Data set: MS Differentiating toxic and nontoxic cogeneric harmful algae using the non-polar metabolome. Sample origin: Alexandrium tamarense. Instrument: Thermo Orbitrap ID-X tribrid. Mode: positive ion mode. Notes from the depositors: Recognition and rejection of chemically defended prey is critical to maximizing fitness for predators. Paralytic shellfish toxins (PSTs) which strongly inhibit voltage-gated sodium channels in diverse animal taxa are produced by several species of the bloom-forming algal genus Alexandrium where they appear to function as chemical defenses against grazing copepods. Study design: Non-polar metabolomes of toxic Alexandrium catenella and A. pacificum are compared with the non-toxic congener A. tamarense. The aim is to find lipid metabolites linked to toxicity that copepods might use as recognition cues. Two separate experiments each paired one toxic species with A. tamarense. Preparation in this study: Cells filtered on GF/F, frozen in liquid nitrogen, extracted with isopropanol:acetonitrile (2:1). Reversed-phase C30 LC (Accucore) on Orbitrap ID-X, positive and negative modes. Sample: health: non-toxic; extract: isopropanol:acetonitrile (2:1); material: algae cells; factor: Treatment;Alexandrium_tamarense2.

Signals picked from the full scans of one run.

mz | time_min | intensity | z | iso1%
1043.695 | 5.80 | 1.6e6 | 1 | 82
588.535 | 5.80 | 6.5e5 | 1 | 43
566.551 | 5.82 | 5.4e5 | 1 | 33
644.561 | 5.85 | 2.8e6 | 1 | 50
649.517 | 5.85 | 1.6e6 | 1 | 43
672.593 | 5.85 | 1.6e6 | 1 | 42
616.551 | 5.85 | 4.8e5 | 1 | 41
758.222 | 5.86 | 1.8e6 | 1 | 55
436.342 | 5.87 | 1.7e6 | - | -
568.530 | 5.87 | 1.2e6 | 1 | 42
1208.002 | 5.87 | 8.7e5 | 1 | 91
523.472 | 5.87 | 8.6e5 | 1 | 44
638.572 | 5.87 | 6.2e5 | 1 | 41
545.454 | 5.87 | 4.8e5 | 1 | 36
615.496 | 5.88 | 3.2e6 | 1 | 39
798.682 | 5.88 | 7.6e5 | 1 | 43
507.525 | 5.89 | 6.6e5 | 1 | 28
575.503 | 5.89 | 6.6e5 | 1 | 38
594.630 | 5.89 | 4.8e5 | 1 | 41
636.556 | 5.93 | 1.1e6 | 1 | 52
762.603 | 5.98 | 8.0e5 | 1 | 55
958.771 | 5.99 | 3.6e6 | 1 | 67
972.786 | 5.99 | 2.4e6 | 1 | 67
888.692 | 5.99 | 2.0e6 | 1 | 65
800.604 | 5.99 | 4.9e5 | 1 | 58
916.724 | 6.00 | 1.9e6 | 1 | 60
893.648 | 6.00 | 1.0e6 | 1 | 51
660.556 | 6.01 | 7.4e5 | 1 | 48
629.550 | 6.04 | 5.4e5 | 1 | 50
943.663 | 6.06 | 1.7e6 | - | -
982.771 | 6.07 | 1.3e6 | 1 | 66
996.786 | 6.07 | 8.0e5 | 1 | 82
965.719 | 6.07 | 5.1e5 | 1 | 40
938.708 | 6.08 | 4.1e6 | 1 | 67
966.739 | 6.08 | 3.4e6 | 1 | 67
912.693 | 6.08 | 6.6e5 | 1 | 77
944.667 | 6.09 | 1.1e6 | 1 | 38
747.625 | 6.11 | 6.4e5 | 1 | 51
1124.849 | 6.11 | 5.6e5 | 1 | 77
615.496 | 6.11 | 5.6e5 | 1 | 40
